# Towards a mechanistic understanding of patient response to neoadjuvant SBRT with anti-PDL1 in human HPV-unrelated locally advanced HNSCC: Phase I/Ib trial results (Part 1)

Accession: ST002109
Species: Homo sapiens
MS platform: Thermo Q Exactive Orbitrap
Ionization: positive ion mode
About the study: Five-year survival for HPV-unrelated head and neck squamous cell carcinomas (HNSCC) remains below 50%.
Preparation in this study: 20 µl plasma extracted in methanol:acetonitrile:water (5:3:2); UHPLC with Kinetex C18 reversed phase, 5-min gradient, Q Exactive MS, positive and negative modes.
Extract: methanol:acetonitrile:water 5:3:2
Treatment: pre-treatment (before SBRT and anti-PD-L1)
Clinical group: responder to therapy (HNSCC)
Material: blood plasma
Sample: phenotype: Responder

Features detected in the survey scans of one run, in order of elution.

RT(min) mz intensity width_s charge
1.99 352.793 4.4e4 6 -
1.99 389.217 4.2e4 2 -
1.99 499.251 3.9e4 2 -
1.99 742.573 3.5e4 7 -
1.99 338.342 3.4e4 4 -
1.99 376.305 3.4e4 3 -
1.99 183.149 3.1e4 3 -
1.99 743.576 3.1e4 3 -
1.99 157.050 2.7e4 3 -
2.00 331.247 3.2e5 3 1
2.00 156.138 2.5e5 3 -
2.00 295.226 2.3e5 3 -
2.00 356.279 9.8e4 3 -
2.00 322.186 9.7e4 4 -
2.00 83.487 9.5e4 8 -
2.00 478.330 6.6e4 7 -
2.00 185.117 6.0e4 3 -
2.00 203.091 4.8e4 3 -
2.00 203.128 4.2e4 2 -
2.00 94.066 3.1e4 5 -
2.00 215.164 3.1e4 4 -
2.01 403.233 1.9e5 3 1
2.01 344.279 1.7e5 3 1
2.01 420.259 1.2e5 3 -
2.01 385.222 4.6e4 3 -
2.01 221.153 2.8e4 4 -
2.01 181.159 2.6e4 3 -
2.01 495.299 1.8e4 1 -
2.01 230.248 1.6e5 6 1
2.01 353.229 5.4e4 4 -
2.01 271.190 2.7e4 4 -
2.01 423.288 2.5e4 2 -
2.01 249.148 2.3e4 2 -
2.02 492.316 3.1e5 2 1
2.02 469.241 1.8e5 3 -
2.02 429.248 1.6e5 3 1
2.02 254.248 1.2e5 5 -
2.02 181.122 9.0e4 9 -
2.02 197.165 3.9e4 5 -
2.02 327.216 3.2e4 3 -
2.02 391.284 1.4e4 3 -
2.03 622.343 2.7e5 2 1
2.03 526.293 2.2e5 3 1
2.03 587.306 9.9e4 2 1
2.03 627.298 8.5e4 2 1
2.03 85.068 6.5e4 4 -
2.03 434.275 5.9e4 2 -
2.03 277.216 3.0e4 2 -
2.03 239.127 2.8e4 3 -
2.03 118.032 2.7e4 2 -
2.03 108.081 2.7e4 8 -
2.03 309.206 2.6e4 3 -
2.03 356.293 2.5e4 2 -
2.03 342.780 2.4e4 2 -
2.03 185.154 2.2e4 4 -
2.03 149.133 2.2e4 4 -
2.03 764.521 2.1e4 2 -
2.03 717.588 1.7e4 4 -
2.03 283.190 2.4e4 4 -
2.03 131.053 1.7e4 3 -
2.04 417.248 5.0e4 2 -
2.04 130.533 2.5e4 2 -
2.04 225.185 2.1e4 4 -
2.04 250.178 1.7e4 2 -
2.04 788.668 1.3e4 4 -
2.04 224.063 2.8e5 2 1
2.04 620.364 1.9e5 2 1
2.04 264.090 1.9e5 2 -
2.04 370.295 1.8e5 2 1
2.04 454.292 1.2e5 5 1
2.04 557.295 5.8e4 2 1
2.04 83.082 5.7e4 2 -
2.04 233.111 5.1e4 4 -
2.04 613.262 3.7e4 3 -
2.04 193.159 3.0e4 4 -
2.04 136.022 2.8e4 3 -
2.04 229.180 2.6e4 3 -
2.04 248.059 2.4e4 4 -
2.04 273.253 2.3e4 1 -
2.04 115.076 1.4e4 1 -
2.04 265.089 1.4e4 2 -
2.05 269.259 2.3e5 4 1
2.05 232.154 1.3e5 1 -
2.05 83.041 8.3e4 4 -
2.05 191.164 7.0e4 2 -
2.05 109.065 6.1e4 2 -
2.05 237.110 5.1e4 3 -
2.05 195.174 4.9e4 3 -
2.05 302.305 4.8e4 2 -
2.05 177.164 4.1e4 3 -
2.05 750.391 3.5e4 2 -
2.05 571.900 3.2e4 5 -
2.05 231.138 3.2e4 3 -
2.05 156.042 3.0e4 3 -
2.05 83.076 3.0e4 3 -
2.05 219.138 3.0e4 2 -
2.05 266.087 2.8e4 3 -
2.05 394.295 2.5e4 5 -
2.05 358.295 2.5e4 3 -
2.05 255.159 2.4e4 3 -
2.05 281.165 2.3e4 5 -
2.05 260.186 2.3e4 3 -
2.05 747.608 2.2e4 4 -
2.05 451.324 2.2e4 2 -
2.05 303.217 2.2e4 1 -
2.05 87.045 2.2e4 3 -
2.05 102.075 2.0e4 3 -
2.05 213.185 1.9e4 3 -
2.05 89.060 1.4e4 3 -
2.07 251.128 3.0e5 2 1
2.07 279.093 2.7e5 2 1
2.07 209.117 1.1e5 2 -
2.07 217.105 9.2e4 2 -
2.07 268.263 8.3e4 4 1
2.07 450.321 6.6e4 3 -
2.07 463.232 5.9e4 2 1
2.07 759.634 5.2e4 2 -
2.07 192.138 5.0e4 2 -
2.07 82.638 4.5e4 2 -
2.07 432.310 4.3e4 3 -
2.07 431.264 4.3e4 1 -
2.07 269.138 3.9e4 2 -
2.07 526.264 3.9e4 2 -
2.07 448.290 3.7e4 1 -
2.07 255.206 3.7e4 2 -
2.07 82.640 3.2e4 2 -
2.07 122.097 3.2e4 5 -
2.07 283.238 3.1e4 4 -
2.07 90.977 2.9e4 4 -
2.07 680.386 2.9e4 2 -
2.07 487.290 2.6e4 3 -
2.07 258.279 2.2e4 2 -
2.07 814.629 2.2e4 5 -
2.07 396.311 2.1e4 2 -
2.07 818.602 2.1e4 2 -
2.07 630.191 2.1e4 2 -
2.07 140.069 2.0e4 2 -
2.07 136.112 2.0e4 3 -
2.07 766.538 1.6e4 3 -
2.07 128.082 1.5e4 3 -
2.07 772.619 1.4e4 3 -
2.07 123.092 1.3e4 2 -
2.07 650.374 3.0e5 2 1
2.07 85.077 9.5e4 2 -
2.07 678.405 8.9e4 2 -
2.07 615.337 8.3e4 2 1
2.07 170.154 6.8e4 2 -
2.07 71.061 4.0e4 2 -
2.07 203.201 1.4e4 1 -
2.07 795.573 1.0e4 2 -
2.07 132.531 1.0e4 3 -
2.08 655.329 1.5e5 2 1
2.08 177.091 9.1e4 2 -
2.08 225.196 5.0e4 6 -
2.08 633.348 4.5e4 2 1
2.08 311.185 1.9e4 3 -
2.08 87.056 1.6e4 2 -
2.08 121.101 1.2e4 2 -
2.08 167.107 1.1e4 1 -
2.09 390.212 4.0e4 3 1
2.09 373.185 3.6e4 3 -
2.09 327.008 2.9e4 3 -
2.09 329.005 2.7e4 3 -
2.09 779.424 2.5e4 3 -
2.09 761.395 2.3e4 3 -
2.11 445.279 7.5e4 3 1
2.11 149.023 6.0e4 3 -
2.11 778.421 5.8e4 3 -
2.11 462.306 4.8e4 3 1
2.11 387.193 3.9e4 2 -
2.11 177.055 3.4e4 2 -
2.11 282.279 3.1e4 5 1
2.11 300.289 3.0e4 3 1
2.11 783.376 2.4e4 3 -
2.11 427.269 1.7e4 3 -
2.11 422.326 1.5e4 3 -
2.11 223.096 1.1e4 2 -
2.11 135.117 8.5e3 5 -
2.11 246.134 5.1e3 2 -
2.11 820.584 4.9e3 4 -
2.11 802.592 4.9e3 2 -
2.12 460.269 2.0e5 2 1
2.12 432.238 1.8e5 3 1
2.12 146.118 3.8e4 6 -
2.12 453.167 3.4e4 4 -
2.12 295.190 3.3e4 2 1
2.12 708.416 2.8e4 3 1
2.12 305.222 2.4e4 3 -
2.12 713.371 1.7e4 2 -
2.12 299.149 1.3e4 5 -
2.12 773.652 6.1e3 4 -
2.12 127.112 4.7e3 4 -
2.12 304.300 7.4e4 3 1
2.12 286.143 5.1e4 3 -
2.12 372.311 4.9e4 3 1
2.12 172.169 2.4e4 4 -
2.12 386.232 2.0e4 2 -
2.12 841.418 1.5e4 2 -
2.12 634.379 1.1e4 2 -
2.12 323.200 7.8e3 2 -
2.12 506.333 7.6e3 2 -
2.13 678.405 1.1e5 2 1
2.13 683.361 6.5e4 2 1
2.13 789.426 4.0e4 3 1
2.13 661.379 2.7e4 2 -
2.13 836.462 2.3e4 3 1
2.13 706.436 2.2e4 2 -
2.13 263.081 1.4e4 2 -
2.13 834.484 1.4e4 2 -
2.13 555.314 9.2e3 2 -
2.13 741.526 7.4e3 6 -
2.13 798.593 6.8e3 4 -
2.13 391.284 4.9e3 3 -
2.14 806.452 1.1e5 3 1
2.14 811.408 5.8e4 3 1
2.15 437.193 7.2e4 5 1
2.15 119.086 4.8e4 5 -
2.15 184.170 4.6e4 2 -
2.15 281.138 3.4e4 5 -
2.15 112.076 3.1e4 2 -
2.15 585.270 1.9e4 3 -
2.15 137.133 1.5e4 3 -
2.15 258.279 1.3e4 3 -
2.15 302.305 1.2e4 3 -
2.15 454.171 1.1e4 3 -
2.15 179.107 9.2e3 7 -
2.15 798.538 7.9e3 8 -
2.15 183.174 6.6e3 4 -
2.15 153.127 6.1e3 5 -
2.15 342.336 5.8e3 5 -
2.16 212.201 1.2e5 3 1
2.16 398.326 7.7e4 3 1
2.16 161.132 2.8e4 3 -
2.16 81.071 4.4e3 4 -
2.16 793.556 4.1e3 4 -
2.16 256.300 1.5e5 4 1
2.16 82.638 1.5e4 6 -
2.16 576.301 1.5e4 2 -
2.16 241.104 5.3e3 5 -
2.17 401.217 1.7e5 3 1
2.17 864.494 4.0e4 3 1
2.17 448.342 3.5e4 3 -
2.17 869.450 2.8e4 3 -
2.18 423.199 1.5e5 3 1
2.18 446.274 7.0e4 3 -
2.18 736.447 2.5e4 2 -
2.18 105.111 2.4e4 3 -
2.18 439.173 2.2e4 2 -
2.18 302.232 1.6e4 3 -
2.18 307.188 9.9e3 4 -
2.18 285.206 9.8e3 4 -
2.18 337.104 8.3e3 2 -
2.18 183.080 7.8e3 3 -
2.18 153.139 7.5e3 6 -
2.19 424.342 2.5e5 3 1
2.19 170.096 1.3e4 4 -
2.19 296.295 9.7e3 7 -
2.19 149.060 8.8e3 2 -
2.20 144.138 4.7e3 4 -
2.21 228.232 6.0e3 4 -
2.22 352.357 3.8e4 7 1
2.22 279.206 1.8e4 2 -
2.22 195.102 1.2e4 5 -
2.22 309.206 8.0e3 3 -
2.22 111.045 7.3e3 4 -
2.22 281.165 3.4e4 4 1
2.23 897.481 1.1e4 2 -
2.23 892.526 9.9e3 3 -
2.23 299.079 7.9e3 3 -
2.23 198.185 7.7e3 2 -
2.24 604.332 1.5e5 2 1
2.24 609.288 9.1e4 2 1
2.24 587.306 1.7e4 3 -
2.24 354.285 1.4e4 3 -
2.24 142.050 8.5e3 6 -
2.24 186.185 7.3e3 2 -
2.24 190.050 4.2e3 3 -
2.24 625.261 1.8e4 2 -
2.25 450.358 2.0e4 3 -
2.25 170.081 5.6e3 3 -
2.26 474.306 2.7e5 2 1
2.26 467.204 1.1e5 2 1
2.26 356.070 7.3e3 8 -
2.26 390.112 6.6e3 3 -
2.26 226.216 6.0e3 4 -
2.26 248.059 6.0e3 4 -
2.27 794.565 8.7e3 13 -
2.27 73.049 8.2e3 5 -
2.27 199.169 7.1e3 8 -
2.27 168.113 6.9e3 2 -
2.27 190.109 6.9e3 4 -
2.27 103.087 6.5e3 3 -
2.27 98.985 9.3e3 3 -
2.28 267.172 5.8e4 2 -
2.28 332.331 3.3e4 3 1
2.28 140.011 1.0e4 3 -
2.28 767.575 6.9e3 2 -
2.28 131.534 6.7e3 4 -
2.28 230.103 5.3e3 3 -
2.29 235.169 1.8e4 2 -
2.29 82.639 1.3e4 5 -
2.29 241.227 6.8e3 4 -
2.30 400.342 1.4e5 3 1
2.30 146.118 4.1e4 3 -
2.30 365.136 1.6e4 2 -
2.30 163.075 1.4e4 2 -
2.30 100.113 8.9e3 4 -
2.31 299.062 7.0e3 8 -
2.32 200.201 1.0e4 11 -
2.32 169.086 7.3e3 6 -
2.32 86.072 7.1e3 4 -
2.32 660.395 4.9e4 3 1
2.32 615.337 4.4e4 2 1
2.32 82.639 3.0e4 3 -
2.32 83.487 2.8e4 4 -
2.32 139.158 1.2e4 6 -
2.32 189.077 6.8e3 3 -
2.33 653.293 6.2e4 3 1
2.33 399.251 1.9e4 2 -
2.33 219.174 1.4e4 3 -
2.33 272.258 1.3e4 4 -
2.33 121.975 6.8e3 3 -
2.34 366.373 2.5e4 3 -
2.34 253.227 2.1e4 5 -
2.34 156.102 6.7e3 9 -
2.35 301.141 2.7e4 3 -
2.35 326.378 2.3e4 2 -
2.35 340.357 2.3e4 6 -
2.35 190.050 1.6e4 3 -
2.35 448.339 8.9e3 2 -
2.35 279.159 7.9e4 3 -
2.35 149.023 7.7e4 3 -
2.35 205.086 1.5e4 3 -
2.35 129.102 1.4e4 6 -
2.36 151.087 8.7e3 4 -
2.37 238.130 1.7e5 91 -
2.37 123.056 1.5e5 11 -
2.37 121.064 1.4e5 9 -
2.37 131.082 1.3e5 11 -
2.37 136.062 1.1e5 11 -
2.37 611.167 1.4e4 12 -
2.37 171.138 1.2e4 13 -
2.37 228.232 9.9e3 9 -
2.37 180.113 7.9e3 7 -
2.37 207.033 6.7e3 3 -
2.37 281.051 1.2e4 4 -
2.37 153.066 1.2e4 17 -
2.37 69.071 1.0e4 5 -
2.37 465.128 8.3e3 13 -
2.37 114.079 8.3e3 16 -
2.37 134.045 8.1e3 6 -
2.37 192.124 7.6e3 5 -
2.37 127.106 6.6e3 4 -
2.37 170.096 6.4e3 2 -
2.38 452.373 1.2e4 2 -
2.38 135.003 1.1e4 10 -
2.38 595.136 8.0e3 11 -
2.38 726.559 8.0e3 4 -
2.38 390.112 7.4e3 5 -
2.38 167.082 7.2e3 3 -
2.38 157.080 6.6e3 4 -
2.39 77.044 3.5e4 3 -
2.39 75.064 2.0e4 6 -
2.39 173.078 1.3e4 27 -
2.39 158.056 1.2e4 22 -
2.39 313.236 1.2e4 2 -
2.39 121.975 1.2e4 2 -
2.39 119.082 1.1e4 10 -
2.39 284.331 1.1e4 4 -
2.39 119.054 1.1e4 6 -
2.39 132.085 1.1e4 6 -
2.39 146.081 1.0e4 19 -
2.39 162.077 1.0e4 4 -
2.39 115.070 1.0e4 10 -
2.39 114.043 1.0e4 2 -
2.39 83.037 9.6e3 6 -
2.39 763.595 9.4e3 4 -
2.39 115.076 9.3e3 10 -
2.39 391.284 9.0e3 6 -
2.39 140.126 8.7e3 9 -
2.39 169.145 8.5e3 4 -
2.39 81.018 8.3e3 16 -
2.39 160.080 8.3e3 7 -
2.39 178.081 8.1e3 5 -
2.39 203.093 8.0e3 6 -
2.39 99.045 7.7e3 7 -
2.39 111.021 7.7e3 4 -
2.39 127.062 7.6e3 7 -
2.39 130.098 7.0e3 3 -
2.39 150.077 6.9e3 12 -
2.39 79.022 1.6e5 39 -
2.39 769.557 1.0e4 9 -
2.39 132.066 9.6e3 11 -
2.39 194.140 9.1e3 4 -
2.39 109.059 8.6e3 6 -
2.39 179.129 8.5e3 3 -
2.39 764.522 8.3e3 4 -
2.39 103.087 8.0e3 6 -
2.39 146.060 7.6e3 5 -
2.40 595.156 1.0e4 9 -
